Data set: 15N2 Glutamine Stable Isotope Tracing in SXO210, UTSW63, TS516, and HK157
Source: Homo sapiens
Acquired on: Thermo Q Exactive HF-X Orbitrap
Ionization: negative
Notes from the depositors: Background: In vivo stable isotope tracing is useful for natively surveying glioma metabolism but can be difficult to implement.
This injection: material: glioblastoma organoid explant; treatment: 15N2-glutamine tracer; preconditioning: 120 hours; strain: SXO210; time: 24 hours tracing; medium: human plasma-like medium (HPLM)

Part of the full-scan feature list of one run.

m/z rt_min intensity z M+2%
233.008 5.09 9.5e4 - -
203.056 5.09 9.3e4 - -
294.982 5.09 8.9e4 - -
321.019 5.09 7.6e4 - -
135.037 5.09 7.0e4 - -
184.061 5.09 6.1e4 - -
233.103 5.09 4.6e4 - -
157.013 5.11 1.0e6 1 -
92.025 5.11 7.7e5 - -
171.008 5.11 2.7e5 - -
165.022 5.11 1.2e5 - -
375.054 5.11 1.2e5 - -
299.037 5.11 1.0e5 - -
124.003 5.11 7.5e4 - -
416.941 5.11 6.9e4 - -
336.898 5.11 6.6e4 - -
315.034 5.11 5.9e4 - -
331.007 5.11 5.5e4 - -
368.963 5.11 5.3e4 - -
309.025 5.13 4.2e5 1 -
172.987 5.13 4.0e5 - -
136.028 5.13 3.7e5 - -
146.025 5.13 2.9e5 1 -
192.990 5.13 2.8e5 - -
159.030 5.13 1.1e5 - -
352.989 5.13 1.1e5 - -
134.023 5.13 1.0e5 - -
173.005 5.13 9.4e4 - -
194.987 5.13 9.2e4 - -
219.013 5.13 8.9e4 - -
208.964 5.13 7.3e4 - -
278.951 5.13 6.2e4 - -
397.036 5.13 6.0e4 - -
294.049 5.13 5.3e4 - -
259.920 5.13 5.0e4 - -
271.069 5.13 4.6e4 - -
217.034 5.15 3.4e5 1 -
96.009 5.15 1.9e5 - -
234.987 5.15 7.7e4 - -
337.016 5.15 7.3e4 - -
325.165 5.15 6.5e4 - -
270.964 5.15 4.9e4 - -
217.108 5.15 4.7e4 - -
232.924 5.17 4.4e5 - -
135.002 5.17 3.3e5 - -
220.009 5.17 2.6e5 - -
191.082 5.17 1.6e5 - -
239.016 5.17 1.5e5 - -
196.065 5.17 1.5e5 - -
173.957 5.17 1.3e5 - -
135.061 5.17 1.1e5 - -
212.979 5.17 8.8e4 - -
207.087 5.17 7.9e4 - -
279.009 5.17 7.7e4 - -
391.028 5.17 6.4e4 - -
324.075 5.17 6.1e4 - -
315.011 5.17 5.7e4 - -
290.161 5.17 5.3e4 - -
135.040 5.17 5.3e4 - -
90.010 5.17 4.6e4 - -
97.029 5.19 7.0e4 - -
336.993 5.19 7.0e4 - -
197.005 5.19 5.5e4 - -
208.934 5.19 5.4e4 - -
124.003 5.19 5.0e4 - -
135.035 5.19 4.9e4 - -
255.239 5.21 4.9e4 - -
103.040 5.23 7.9e5 1 -
217.119 5.25 6.8e4 - -
212.023 5.25 5.2e4 - -
83.025 5.27 7.6e5 - -
109.041 5.27 3.6e5 - -
91.030 5.27 1.7e5 - -
86.025 5.27 1.6e5 1 -
132.057 5.27 1.4e5 - -
99.020 5.27 1.3e5 - -
97.041 5.27 8.3e4 - -
118.041 5.27 7.4e4 - -
148.051 5.27 6.9e4 - -
130.041 5.27 6.0e4 - -
124.004 5.27 5.9e4 - -
136.051 5.27 5.3e4 - -
182.988 5.27 5.3e4 - -
141.019 5.27 5.0e4 - -
170.101 5.27 4.6e4 - -
243.160 5.29 2.2e5 1 -
400.197 5.29 9.2e4 - -
185.012 5.31 1.0e5 - -
165.015 5.31 5.7e4 - -
232.924 5.33 3.3e5 - -
154.947 5.33 2.7e5 - -
292.891 5.33 1.1e5 - -
310.902 5.33 5.5e4 - -
244.905 5.35 5.8e4 - -
196.065 5.36 1.4e5 - -
79.957 5.36 1.1e5 - -
573.291 5.38 1.0e5 - -
134.036 5.38 8.4e4 - -
82.030 5.38 6.7e4 - -
178.934 5.38 4.6e4 - -
